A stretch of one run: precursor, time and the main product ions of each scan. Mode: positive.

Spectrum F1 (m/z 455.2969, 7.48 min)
BEGIN PEAKS
455.2917 [100]
310.2961 [11]
227.2488 [11]
216.1819 [11]
176.8657 [10]
89.0616 [9]
176.0838 [9]
221.2353 [8]
109.1059 [8]
168.1815 [7]
98.9810 [7]
249.2228 [7]
259.2038 [6]
143.0910 [6]
END PEAKS

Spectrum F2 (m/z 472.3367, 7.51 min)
BEGIN PEAKS
309.2795 [100]
133.0856 [69]
470.3127 [53]
469.3231 [48]
89.0613 [40]
177.1145 [33]
247.2372 [24]
310.2766 [14]
80.0556 [12]
265.2512 [11]
188.0993 [10]
206.1920 [10]
266.2538 [10]
117.0601 [9]
END PEAKS

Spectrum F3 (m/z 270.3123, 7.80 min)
BEGIN PEAKS
270.3153 [100]
86.1050 [8]
85.0998 [7]
97.1001 [5]
258.2763 [3]
243.1726 [3]
END PEAKS

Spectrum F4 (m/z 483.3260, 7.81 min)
BEGIN PEAKS
481.3473 [100]
483.3283 [40]
87.0432 [7]
177.1134 [7]
161.9944 [6]
95.0844 [5]
133.0846 [4]
472.2559 [4]
481.2562 [4]
205.0964 [4]
151.1512 [4]
123.1125 [4]
403.2128 [4]
480.3635 [3]
END PEAKS

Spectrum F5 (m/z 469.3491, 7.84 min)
BEGIN PEAKS
469.3492 [100]
466.5312 [41]
467.5370 [29]
289.2879 [13]
193.1980 [13]
467.3182 [12]
467.2629 [11]
109.0899 [11]
299.7155 [10]
290.2937 [10]
177.1664 [9]
81.0710 [9]
135.1174 [8]
183.1144 [8]
END PEAKS

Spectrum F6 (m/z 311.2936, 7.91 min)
BEGIN PEAKS
311.2906 [100]
309.2815 [10]
75.9445 [10]
309.3408 [10]
152.1451 [8]
175.0953 [8]
251.1588 [8]
153.1244 [7]
309.1306 [6]
291.3116 [6]
255.1252 [6]
289.2666 [5]
END PEAKS

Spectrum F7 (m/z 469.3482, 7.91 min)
BEGIN PEAKS
469.3519 [100]
227.1962 [18]
311.2940 [17]
171.1414 [13]
466.5311 [7]
467.5524 [7]
467.3264 [6]
466.3262 [5]
135.1183 [4]
137.0042 [4]
407.2381 [4]
133.0806 [3]
309.2751 [3]
177.1602 [3]
END PEAKS

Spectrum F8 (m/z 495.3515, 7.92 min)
BEGIN PEAKS
311.2935 [100]
312.2973 [27]
133.0853 [26]
89.0601 [23]
177.1113 [16]
221.1387 [6]
155.0997 [4]
199.1247 [4]
87.0443 [3]
END PEAKS

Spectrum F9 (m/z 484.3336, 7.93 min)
BEGIN PEAKS
311.2940 [100]
312.2997 [32]
89.0601 [9]
267.2678 [8]
115.1110 [8]
166.0914 [6]
214.1552 [5]
321.7414 [5]
481.2606 [5]
232.1349 [4]
123.1220 [4]
111.1149 [4]
99.0828 [4]
81.0708 [3]
END PEAKS

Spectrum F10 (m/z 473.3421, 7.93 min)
BEGIN PEAKS
311.2943 [100]
133.0854 [28]
89.0600 [18]
312.2966 [18]
177.1112 [16]
221.1395 [5]
313.2978 [4]
131.0685 [3]
87.0448 [3]
END PEAKS

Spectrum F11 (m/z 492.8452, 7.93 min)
BEGIN PEAKS
311.2931 [100]
133.0859 [22]
89.0610 [18]
312.2977 [16]
177.1122 [13]
267.2640 [4]
109.1012 [3]
95.0857 [3]
END PEAKS

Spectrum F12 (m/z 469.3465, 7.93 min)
BEGIN PEAKS
311.2929 [100]
466.5335 [35]
89.0607 [20]
133.0861 [19]
289.2907 [10]
312.3067 [9]
466.3111 [7]
151.1500 [6]
467.5284 [6]
95.0882 [6]
177.1132 [5]
87.0467 [5]
131.0733 [5]
182.2079 [5]
END PEAKS

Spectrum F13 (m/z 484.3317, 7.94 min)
BEGIN PEAKS
311.2924 [100]
312.2988 [19]
267.2664 [8]
166.0875 [5]
254.1402 [5]
89.0611 [5]
177.1090 [5]
95.0868 [5]
133.0846 [4]
221.1359 [4]
109.1021 [3]
144.0758 [3]
END PEAKS

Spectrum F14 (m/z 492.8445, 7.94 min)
BEGIN PEAKS
311.2934 [100]
89.0598 [24]
133.0852 [20]
312.2971 [17]
177.1110 [14]
267.2689 [5]
95.0865 [4]
109.1000 [4]
85.1030 [3]
166.0953 [3]
188.1026 [3]
221.1410 [3]
END PEAKS

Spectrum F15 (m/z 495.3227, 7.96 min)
BEGIN PEAKS
495.3230 [100]
311.2938 [45]
312.2971 [8]
89.0583 [6]
133.0840 [5]
177.1120 [3]
313.3011 [2]
188.1024 [2]
267.2677 [2]
124.0841 [2]
123.1191 [2]
85.1034 [1]
102.0663 [1]
END PEAKS

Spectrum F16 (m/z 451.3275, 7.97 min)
BEGIN PEAKS
311.2928 [100]
312.2960 [23]
133.0844 [21]
177.1103 [17]
89.0595 [16]
183.1723 [9]
87.0446 [5]
80.0558 [5]
265.1583 [4]
221.1411 [4]
111.1202 [4]
448.7872 [4]
109.1005 [4]
288.2360 [4]
END PEAKS

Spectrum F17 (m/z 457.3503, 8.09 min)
BEGIN PEAKS
311.2944 [100]
457.3462 [73]
312.2995 [34]
311.2315 [10]
440.2111 [9]
115.0739 [4]
310.3389 [4]
427.3626 [4]
END PEAKS

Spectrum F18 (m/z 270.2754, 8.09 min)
BEGIN PEAKS
270.2783 [100]
126.1364 [23]
233.2172 [23]
135.1120 [21]
114.0558 [20]
END PEAKS

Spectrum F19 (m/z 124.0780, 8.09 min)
BEGIN PEAKS
83.0631 [100]
END PEAKS

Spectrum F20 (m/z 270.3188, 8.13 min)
BEGIN PEAKS
85.1026 [100]
268.7304 [85]
111.1181 [78]
230.0914 [78]
252.2655 [67]
END PEAKS

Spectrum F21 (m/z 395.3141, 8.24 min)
BEGIN PEAKS
393.2219 [100]
393.3216 [80]
219.2005 [36]
312.0095 [34]
235.2089 [29]
END PEAKS

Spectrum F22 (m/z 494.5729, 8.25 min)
BEGIN PEAKS
98.9825 [100]
255.2332 [44]
175.1292 [41]
320.2902 [34]
193.1978 [33]
89.0559 [31]
433.3258 [31]
271.3236 [30]
83.0837 [29]
373.3058 [29]
108.0880 [25]
177.1625 [24]
377.1998 [24]
412.3534 [24]
END PEAKS

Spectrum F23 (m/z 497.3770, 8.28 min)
BEGIN PEAKS
494.5646 [100]
495.5717 [24]
98.9837 [19]
227.2051 [12]
83.0873 [12]
123.1150 [11]
377.3566 [11]
362.2357 [9]
172.1493 [8]
494.3706 [8]
97.1013 [8]
271.3184 [8]
268.1619 [7]
205.1882 [7]
END PEAKS

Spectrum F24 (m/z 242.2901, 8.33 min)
BEGIN PEAKS
149.0697 [100]
135.1147 [74]
99.1197 [68]
117.0579 [62]
END PEAKS

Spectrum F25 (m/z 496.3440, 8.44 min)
BEGIN PEAKS
494.5687 [100]
98.9843 [12]
493.3611 [7]
437.3745 [6]
291.3079 [5]
127.1151 [5]
81.0692 [4]
283.1808 [4]
162.9055 [4]
420.2985 [4]
494.4657 [4]
87.0429 [4]
117.0892 [4]
255.2280 [4]
END PEAKS

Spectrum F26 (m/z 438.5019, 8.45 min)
BEGIN PEAKS
438.5038 [100]
98.9848 [72]
237.1222 [12]
319.2680 [10]
396.9887 [9]
153.0707 [9]
133.1022 [9]
423.3348 [9]
251.0911 [8]
305.1535 [8]
135.0026 [8]
228.1921 [8]
162.9056 [7]
344.7966 [7]
END PEAKS

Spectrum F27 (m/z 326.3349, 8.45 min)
BEGIN PEAKS
326.3396 [100]
284.2888 [22]
89.0561 [11]
287.3232 [10]
185.0261 [10]
165.9207 [8]
310.3134 [7]
324.3233 [7]
265.2544 [7]
103.0361 [6]
285.2995 [6]
END PEAKS

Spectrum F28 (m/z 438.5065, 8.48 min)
BEGIN PEAKS
438.5044 [100]
98.9847 [41]
116.9967 [11]
98.9670 [6]
182.9733 [6]
223.1225 [6]
101.9922 [6]
379.1764 [5]
267.1647 [5]
209.1501 [5]
292.2059 [5]
99.9888 [4]
229.2131 [4]
199.1704 [4]
END PEAKS

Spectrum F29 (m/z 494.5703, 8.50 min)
BEGIN PEAKS
494.5645 [100]
98.9853 [17]
255.2320 [9]
321.1525 [7]
97.0986 [5]
328.2013 [5]
136.0864 [4]
311.2848 [4]
83.0881 [4]
268.1681 [4]
242.2868 [4]
123.1115 [3]
435.3564 [3]
90.0624 [3]
END PEAKS

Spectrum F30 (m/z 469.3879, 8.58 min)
BEGIN PEAKS
469.3872 [100]
466.5356 [22]
467.5370 [14]
467.3430 [2]
85.1036 [2]
227.2113 [2]
89.0558 [2]
467.0743 [2]
331.1792 [2]
423.3177 [2]
352.8252 [2]
467.4774 [2]
203.1426 [1]
285.0075 [1]
END PEAKS

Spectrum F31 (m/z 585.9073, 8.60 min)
BEGIN PEAKS
227.2001 [100]
585.9075 [18]
199.1704 [11]
255.2327 [7]
89.0626 [6]
175.0951 [5]
577.4046 [5]
190.7870 [4]
200.1754 [4]
544.0489 [4]
117.9914 [4]
323.2097 [4]
558.0191 [4]
174.1401 [4]
END PEAKS

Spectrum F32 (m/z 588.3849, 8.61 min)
BEGIN PEAKS
588.3874 [100]
227.2006 [51]
586.4140 [18]
117.0901 [16]
585.9066 [14]
175.1321 [10]
228.2041 [9]
309.2773 [5]
586.0432 [5]
265.1614 [4]
199.1676 [4]
173.1526 [3]
174.1452 [3]
229.2051 [3]
END PEAKS

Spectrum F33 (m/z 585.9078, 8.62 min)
BEGIN PEAKS
227.2009 [100]
585.9111 [35]
228.2017 [18]
117.0895 [12]
255.2349 [11]
583.3925 [11]
123.1198 [10]
171.1371 [9]
583.3414 [9]
309.2786 [7]
557.9980 [7]
175.1324 [7]
583.4360 [7]
558.0388 [6]
END PEAKS

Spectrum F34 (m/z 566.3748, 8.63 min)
BEGIN PEAKS
566.3708 [100]
227.1994 [84]
228.2042 [8]
563.3850 [8]
563.8948 [8]
310.3095 [8]
282.2766 [8]
199.1669 [4]
564.3992 [4]
331.1790 [4]
309.2767 [3]
133.0822 [3]
329.3623 [3]
END PEAKS

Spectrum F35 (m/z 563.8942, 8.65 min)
BEGIN PEAKS
227.2001 [100]
563.8921 [23]
282.2768 [22]
310.3072 [19]
228.2022 [16]
561.3179 [13]
199.1729 [12]
255.2329 [9]
560.3887 [9]
561.3993 [9]
327.3430 [6]
560.4611 [6]
127.1148 [6]
271.1566 [6]
END PEAKS

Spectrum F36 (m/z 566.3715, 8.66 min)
BEGIN PEAKS
566.3740 [100]
227.1996 [23]
564.3990 [10]
563.8924 [6]
282.2791 [4]
310.3091 [2]
171.1349 [2]
199.1637 [2]
555.8874 [2]
283.2600 [2]
301.2036 [2]
146.1184 [1]
551.4189 [1]
183.1649 [1]
END PEAKS

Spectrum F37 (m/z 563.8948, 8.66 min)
BEGIN PEAKS
227.1993 [100]
563.9009 [45]
183.1761 [33]
561.3246 [32]
282.2797 [28]
562.3242 [23]
228.1999 [19]
411.2632 [16]
199.1649 [12]
310.2998 [11]
123.1181 [10]
279.1782 [10]
166.1288 [10]
283.2619 [10]
END PEAKS

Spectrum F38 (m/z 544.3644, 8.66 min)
BEGIN PEAKS
544.3621 [100]
227.1982 [61]
228.2039 [9]
542.3675 [8]
81.0313 [7]
255.2272 [6]
244.1761 [6]
177.1115 [6]
267.1732 [5]
133.0017 [5]
265.2010 [5]
133.0776 [5]
532.3432 [4]
99.0861 [4]
END PEAKS

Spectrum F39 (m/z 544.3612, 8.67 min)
BEGIN PEAKS
544.3578 [100]
227.1979 [23]
228.2000 [6]
133.0905 [4]
200.1750 [4]
117.0885 [4]
542.5389 [3]
229.2002 [3]
503.3223 [3]
378.3192 [3]
81.0718 [2]
228.8142 [2]
108.0869 [2]
247.8301 [2]
END PEAKS

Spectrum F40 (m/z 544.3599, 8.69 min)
BEGIN PEAKS
544.3591 [100]
227.2000 [17]
228.2069 [4]
175.1342 [4]
117.0864 [3]
541.8800 [3]
117.1001 [2]
276.1248 [2]
151.0888 [2]
409.1541 [2]
133.0844 [2]
447.3017 [2]
541.5311 [2]
293.7002 [2]
END PEAKS

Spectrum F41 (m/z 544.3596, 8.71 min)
BEGIN PEAKS
544.3593 [100]
227.1987 [17]
117.0897 [7]
485.3492 [6]
185.1165 [5]
312.3098 [5]
512.2098 [5]
238.1193 [4]
533.8797 [4]
89.0578 [4]
541.4114 [4]
438.2806 [4]
414.9679 [3]
485.4178 [3]
END PEAKS

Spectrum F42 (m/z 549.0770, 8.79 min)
BEGIN PEAKS
117.0892 [100]
175.1336 [76]
199.1736 [53]
115.0761 [46]
233.1677 [46]
108.0844 [40]
227.1998 [28]
255.2316 [27]
547.4581 [26]
205.1548 [25]
243.1497 [24]
494.0002 [24]
139.1073 [23]
131.9553 [22]
END PEAKS

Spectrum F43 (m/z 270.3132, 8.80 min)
BEGIN PEAKS
270.3138 [100]
125.0856 [5]
120.9589 [5]
213.0811 [4]
85.1001 [4]
187.1000 [4]
229.1847 [4]
137.1343 [3]
END PEAKS

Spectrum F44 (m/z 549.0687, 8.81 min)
BEGIN PEAKS
117.0902 [100]
175.1335 [45]
233.1761 [24]
227.2041 [14]
291.2160 [12]
341.1700 [12]
157.1278 [12]
171.1411 [10]
350.2592 [10]
547.3469 [9]
176.1415 [8]
204.1454 [7]
200.1171 [7]
281.2878 [7]
END PEAKS

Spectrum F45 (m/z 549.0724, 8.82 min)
BEGIN PEAKS
233.1745 [100]
117.0901 [76]
175.1290 [55]
115.0757 [23]
291.2124 [15]
547.5176 [13]
204.1489 [12]
176.1347 [11]
334.3523 [11]
313.2860 [11]
137.1027 [10]
425.3080 [10]
283.2841 [10]
349.2568 [9]
END PEAKS

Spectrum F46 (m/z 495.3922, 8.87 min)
BEGIN PEAKS
98.9836 [100]
435.3662 [25]
267.1719 [22]
116.9975 [12]
457.3272 [12]
493.2296 [8]
493.5352 [7]
435.2924 [6]
436.3544 [5]
151.0986 [5]
255.2408 [5]
284.8056 [5]
457.2953 [5]
177.1096 [4]
END PEAKS

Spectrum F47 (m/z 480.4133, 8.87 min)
BEGIN PEAKS
98.9832 [100]
436.3678 [18]
267.1754 [14]
268.1735 [14]
282.2690 [7]
145.0883 [7]
232.0730 [7]
384.1735 [6]
478.5401 [6]
365.1195 [6]
97.0640 [6]
270.3183 [6]
309.0957 [6]
253.0328 [5]
END PEAKS

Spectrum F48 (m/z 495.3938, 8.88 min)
BEGIN PEAKS
98.9840 [100]
457.3386 [37]
435.3569 [28]
267.1639 [15]
492.5562 [9]
329.0836 [6]
137.0066 [6]
189.1597 [6]
365.1664 [6]
87.0424 [5]
124.0797 [5]
227.2018 [5]
269.9378 [5]
493.5435 [5]
END PEAKS

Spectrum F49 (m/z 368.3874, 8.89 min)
BEGIN PEAKS
368.3910 [100]
285.0059 [14]
212.2002 [9]
83.0872 [9]
350.3223 [9]
200.2050 [8]
303.0125 [8]
179.1718 [8]
184.1742 [8]
86.0589 [7]
299.0574 [7]
188.1045 [6]
355.9082 [6]
352.6652 [5]
END PEAKS

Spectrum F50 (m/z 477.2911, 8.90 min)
BEGIN PEAKS
98.9838 [100]
267.1728 [15]
116.9947 [11]
435.3587 [11]
436.3623 [6]
365.1678 [4]
END PEAKS

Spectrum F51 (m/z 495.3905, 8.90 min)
BEGIN PEAKS
98.9844 [100]
435.3602 [26]
267.1707 [21]
493.5493 [18]
116.9969 [14]
457.3430 [13]
268.1743 [11]
218.0290 [9]
285.1977 [9]
177.1187 [8]
403.1654 [7]
493.4068 [6]
87.1107 [6]
100.9897 [6]
END PEAKS

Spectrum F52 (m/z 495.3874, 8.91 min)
BEGIN PEAKS
98.9844 [100]
435.3601 [33]
267.1689 [23]
457.3421 [17]
87.0428 [5]
476.3986 [4]
436.3541 [4]
493.5514 [3]
242.2489 [3]
243.0301 [3]
333.1894 [3]
437.3579 [3]
END PEAKS

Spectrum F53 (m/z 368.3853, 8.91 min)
BEGIN PEAKS
368.3879 [100]
184.0733 [11]
183.1829 [8]
173.1717 [6]
257.2662 [6]
284.2958 [6]
285.0115 [5]
349.3070 [4]
END PEAKS

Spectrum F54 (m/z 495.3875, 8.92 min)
BEGIN PEAKS
98.9843 [100]
457.3345 [18]
267.1696 [11]
435.3606 [9]
436.3700 [7]
242.2819 [6]
493.5543 [5]
169.1987 [5]
137.0076 [5]
187.0410 [5]
226.2201 [4]
99.1194 [4]
493.5972 [3]
477.2925 [3]
END PEAKS

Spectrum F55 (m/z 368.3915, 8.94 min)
BEGIN PEAKS
183.1877 [100]
333.9558 [91]
350.3204 [80]
98.0236 [68]
170.8777 [57]
326.1850 [52]
366.3903 [44]
199.1066 [39]
285.0233 [37]
91.0574 [35]
97.1038 [35]
299.0587 [33]
332.3289 [33]
END PEAKS

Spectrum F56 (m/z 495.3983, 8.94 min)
BEGIN PEAKS
98.9842 [100]
267.1657 [27]
457.3402 [13]
435.3573 [11]
116.9925 [9]
436.3728 [8]
157.1228 [5]
458.3574 [5]
404.2032 [4]
454.0618 [4]
140.9879 [4]
83.0883 [3]
328.1458 [3]
95.0825 [3]
END PEAKS

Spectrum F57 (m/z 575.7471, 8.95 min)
BEGIN PEAKS
117.0919 [100]
175.1293 [45]
573.3831 [21]
273.1849 [21]
233.1714 [19]
215.1412 [15]
573.3562 [15]
204.1465 [14]
137.0993 [13]
81.0321 [13]
404.1902 [12]
271.2126 [12]
331.2226 [11]
367.2775 [11]
END PEAKS

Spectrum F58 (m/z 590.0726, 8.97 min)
BEGIN PEAKS
590.0673 [100]
587.8706 [24]
588.3748 [20]
587.3891 [18]
171.7923 [14]
586.3779 [14]
588.4178 [14]
310.3070 [13]
81.0322 [11]
267.1656 [10]
327.3334 [10]
186.1306 [9]
154.0577 [9]
167.9267 [8]
END PEAKS

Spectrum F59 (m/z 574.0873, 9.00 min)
BEGIN PEAKS
117.0902 [100]
175.1316 [48]
186.1214 [42]
244.1637 [39]
81.0332 [35]
233.1738 [28]
215.1461 [27]
146.1089 [20]
115.0734 [19]
572.0369 [19]
157.1203 [17]
108.0832 [16]
398.2912 [16]
320.2450 [15]
END PEAKS

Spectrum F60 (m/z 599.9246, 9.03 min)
BEGIN PEAKS
255.2301 [100]
227.2006 [83]
599.9217 [45]
228.2053 [22]
166.0976 [20]
177.1133 [18]
596.5977 [17]
597.4301 [17]
87.0447 [16]
233.1848 [15]
98.9840 [14]
518.4949 [13]
175.1293 [13]
124.0818 [12]
END PEAKS

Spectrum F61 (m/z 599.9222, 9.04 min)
BEGIN PEAKS
599.9244 [100]
255.2278 [99]
227.1985 [75]
166.0974 [34]
256.2335 [26]
243.2459 [20]
265.1827 [20]
582.4133 [18]
124.0818 [17]
228.2020 [17]
557.2720 [17]
597.4153 [17]
279.1671 [16]
284.8148 [16]
END PEAKS

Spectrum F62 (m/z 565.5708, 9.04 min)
BEGIN PEAKS
310.3087 [100]
565.5657 [75]
282.2802 [67]
175.1310 [43]
311.3147 [41]
117.0912 [31]
312.3143 [18]
281.2973 [17]
137.1109 [15]
299.3047 [15]
327.3311 [14]
284.2750 [13]
244.1564 [10]
309.3234 [10]
END PEAKS

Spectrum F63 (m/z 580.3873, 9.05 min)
BEGIN PEAKS
580.3930 [100]
255.2309 [26]
117.0903 [15]
227.1972 [15]
81.0331 [11]
233.1765 [8]
273.1829 [7]
175.1290 [7]
577.4166 [7]
577.3838 [5]
282.2832 [5]
305.2034 [5]
535.2869 [5]
115.0802 [5]
END PEAKS

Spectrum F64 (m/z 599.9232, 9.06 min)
BEGIN PEAKS
227.1964 [100]
255.2327 [68]
166.0976 [60]
599.9258 [58]
228.1998 [35]
168.0763 [33]
167.0980 [31]
87.0458 [28]
199.1699 [25]
256.2380 [18]
284.8169 [17]
81.0311 [16]
117.0879 [14]
433.2349 [14]
END PEAKS

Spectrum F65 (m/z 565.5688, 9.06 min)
BEGIN PEAKS
282.2802 [100]
310.3063 [54]
565.5706 [52]
175.1309 [38]
283.2825 [33]
311.3096 [30]
117.0935 [28]
327.3360 [27]
233.1758 [16]
255.2345 [14]
299.3087 [13]
309.3277 [11]
87.0450 [10]
328.3438 [9]
END PEAKS

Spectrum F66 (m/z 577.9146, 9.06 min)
BEGIN PEAKS
575.3723 [100]
117.0932 [99]
577.9078 [67]
175.1286 [61]
81.0319 [55]
255.2305 [54]
186.1244 [51]
227.2029 [41]
576.3790 [40]
98.9820 [34]
575.4250 [34]
215.1431 [30]
313.1997 [29]
283.2659 [27]
END PEAKS

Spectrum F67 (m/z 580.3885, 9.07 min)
BEGIN PEAKS
580.3899 [100]
255.2327 [8]
98.9842 [7]
578.4129 [7]
186.1234 [7]
256.2335 [7]
227.1989 [6]
282.2755 [6]
228.2038 [4]
117.0884 [4]
215.1412 [4]
81.0317 [3]
324.2937 [3]
175.1339 [3]
END PEAKS

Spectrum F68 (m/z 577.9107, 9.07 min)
BEGIN PEAKS
255.2319 [100]
117.0902 [92]
215.1445 [78]
227.1960 [67]
575.3805 [67]
175.1322 [61]
186.1257 [59]
577.9084 [54]
282.2836 [47]
576.3765 [45]
81.0314 [31]
228.2039 [28]
157.1225 [27]
299.3009 [27]
END PEAKS

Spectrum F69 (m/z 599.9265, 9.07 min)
BEGIN PEAKS
255.2334 [100]
299.2554 [65]
199.1682 [63]
597.4368 [63]
227.2004 [60]
166.0979 [57]
146.1101 [44]
185.9697 [41]
256.2213 [41]
133.0828 [40]
199.9944 [39]
371.2357 [39]
160.0944 [38]
205.1942 [35]
END PEAKS

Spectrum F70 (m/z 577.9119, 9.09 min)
BEGIN PEAKS
575.3799 [100]
255.2291 [90]
117.0907 [60]
227.2001 [50]
576.3750 [50]
324.2901 [47]
186.1227 [42]
175.1316 [39]
310.3113 [29]
176.1363 [27]
371.2383 [26]
206.1350 [26]
233.1742 [26]
282.2739 [25]
END PEAKS

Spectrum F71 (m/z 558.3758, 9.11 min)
BEGIN PEAKS
558.3752 [100]
124.0864 [41]
227.2052 [7]
255.2306 [6]
125.0728 [6]
98.9840 [6]
556.5424 [5]
256.2323 [5]
556.4005 [4]
555.8958 [4]
87.0432 [4]
123.0894 [3]
125.0888 [3]
500.0463 [3]
END PEAKS

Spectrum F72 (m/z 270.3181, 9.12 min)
BEGIN PEAKS
99.1171 [100]
85.1028 [73]
197.0425 [70]
227.2557 [70]
165.1018 [62]
251.1610 [49]
END PEAKS

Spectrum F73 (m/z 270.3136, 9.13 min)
BEGIN PEAKS
270.3119 [100]
85.1009 [14]
89.9852 [6]
251.1969 [4]
END PEAKS

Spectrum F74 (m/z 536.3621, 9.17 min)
BEGIN PEAKS
536.3605 [100]
282.2754 [55]
284.2964 [26]
198.9103 [25]
533.3666 [21]
89.0631 [16]
101.0734 [15]
299.3044 [14]
499.2605 [14]
283.2835 [12]
255.9222 [11]
131.0923 [10]
227.1971 [10]
482.2250 [9]
END PEAKS

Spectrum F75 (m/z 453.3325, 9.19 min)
BEGIN PEAKS
453.3372 [100]
187.0352 [83]
188.0367 [14]
267.1691 [11]
205.0464 [10]
98.9832 [7]
85.0303 [4]
316.6921 [4]
107.0519 [4]
437.3626 [4]
283.1549 [3]
349.2591 [3]
269.8121 [3]
309.2129 [3]
END PEAKS

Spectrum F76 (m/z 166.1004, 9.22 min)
BEGIN PEAKS
124.0871 [100]
166.0965 [94]
125.0933 [9]
125.0682 [7]
80.9500 [5]
139.1240 [5]
124.0601 [4]
148.0845 [3]
133.0365 [3]
END PEAKS

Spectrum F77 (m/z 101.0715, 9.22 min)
BEGIN PEAKS
101.0708 [100]
100.0731 [14]
100.9885 [7]
END PEAKS

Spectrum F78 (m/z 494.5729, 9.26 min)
BEGIN PEAKS
494.5662 [100]
98.9849 [42]
435.3589 [11]
267.1693 [8]
457.3542 [5]
205.0497 [5]
453.3231 [5]
492.5534 [4]
199.1618 [3]
188.0291 [3]
206.0532 [3]
187.0355 [3]
492.8273 [3]
492.3114 [3]
END PEAKS

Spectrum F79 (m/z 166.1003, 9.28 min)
BEGIN PEAKS
124.0872 [100]
125.0735 [9]
84.0469 [7]
107.0647 [5]
148.0848 [5]
149.0972 [5]
150.0643 [4]
83.0619 [3]
124.0560 [3]
127.0815 [3]
127.1261 [3]
END PEAKS

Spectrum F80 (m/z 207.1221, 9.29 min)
BEGIN PEAKS
207.1240 [100]
148.0873 [71]
165.1149 [45]
150.0648 [18]
166.0969 [13]
124.0867 [13]
150.0985 [10]
132.0788 [8]
85.0415 [7]
END PEAKS

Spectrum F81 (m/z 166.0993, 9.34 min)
BEGIN PEAKS
166.0958 [100]
124.0864 [85]
125.0814 [6]
85.0359 [4]
123.0969 [4]
END PEAKS

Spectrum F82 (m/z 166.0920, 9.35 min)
BEGIN PEAKS
124.0851 [100]
125.0694 [14]
149.0677 [8]
124.0531 [6]
84.0429 [6]
86.0588 [5]
83.0615 [5]
148.0845 [5]
137.1249 [4]
123.0930 [4]
END PEAKS

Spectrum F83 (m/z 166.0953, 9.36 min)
BEGIN PEAKS
166.0967 [100]
124.0860 [57]
125.0912 [13]
148.0875 [11]
84.0462 [8]
125.0719 [4]
83.0629 [3]
124.0626 [2]
98.0937 [2]
127.0496 [2]
137.0452 [2]
END PEAKS

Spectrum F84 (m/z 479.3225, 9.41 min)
BEGIN PEAKS
98.9834 [100]
479.3229 [44]
116.9928 [11]
435.3600 [11]
124.9392 [10]
167.0661 [8]
477.3014 [7]
436.3637 [7]
141.0706 [6]
89.0645 [6]
267.1836 [6]
358.8905 [6]
408.0194 [6]
413.3152 [6]
END PEAKS

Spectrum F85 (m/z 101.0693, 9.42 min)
BEGIN PEAKS
101.0713 [100]
100.0753 [14]
101.1896 [3]
END PEAKS

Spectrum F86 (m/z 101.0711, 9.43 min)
BEGIN PEAKS
101.0701 [100]
82.0678 [5]
END PEAKS

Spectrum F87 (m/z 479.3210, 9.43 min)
BEGIN PEAKS
98.9842 [100]
479.3253 [77]
267.1717 [24]
435.3607 [19]
436.3680 [12]
256.2634 [8]
116.9933 [8]
431.3630 [8]
174.9399 [7]
289.0767 [6]
234.1499 [6]
391.3023 [5]
396.1509 [5]
117.0941 [5]
END PEAKS

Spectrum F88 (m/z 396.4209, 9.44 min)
BEGIN PEAKS
396.4225 [100]
172.1649 [9]
229.0980 [6]
309.1940 [5]
379.2594 [5]
394.3409 [5]
80.9480 [5]
168.0340 [5]
177.1600 [5]
271.1465 [5]
356.1082 [5]
171.1381 [5]
347.0238 [4]
377.2752 [4]
END PEAKS

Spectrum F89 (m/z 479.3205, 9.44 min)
BEGIN PEAKS
479.3244 [100]
98.9838 [68]
267.1689 [25]
435.3482 [13]
116.9933 [10]
208.1015 [9]
437.3725 [7]
359.2794 [7]
227.1986 [6]
421.2013 [6]
460.1130 [6]
145.0523 [6]
368.1605 [6]
124.9360 [6]
END PEAKS

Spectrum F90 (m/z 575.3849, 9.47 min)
BEGIN PEAKS
575.3803 [100]
573.3554 [25]
573.3921 [14]
282.2805 [8]
189.1479 [8]
375.2104 [7]
222.1558 [6]
227.1397 [6]
499.3674 [6]
198.9115 [6]
138.0987 [5]
240.9805 [5]
231.1564 [5]
469.3204 [5]
END PEAKS

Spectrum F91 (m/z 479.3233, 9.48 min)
BEGIN PEAKS
98.9848 [100]
479.3236 [92]
435.3595 [19]
436.3656 [18]
124.9380 [13]
465.3813 [7]
267.1717 [7]
477.3804 [6]
311.1371 [5]
477.8124 [5]
441.3661 [5]
283.1833 [4]
164.1049 [4]
101.0734 [4]
END PEAKS

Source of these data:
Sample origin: Homo sapiens
Instrument: maXis
Study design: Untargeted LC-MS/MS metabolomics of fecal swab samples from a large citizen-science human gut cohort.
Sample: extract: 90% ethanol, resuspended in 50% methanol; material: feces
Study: AmericanGut3K dataset
MassIVE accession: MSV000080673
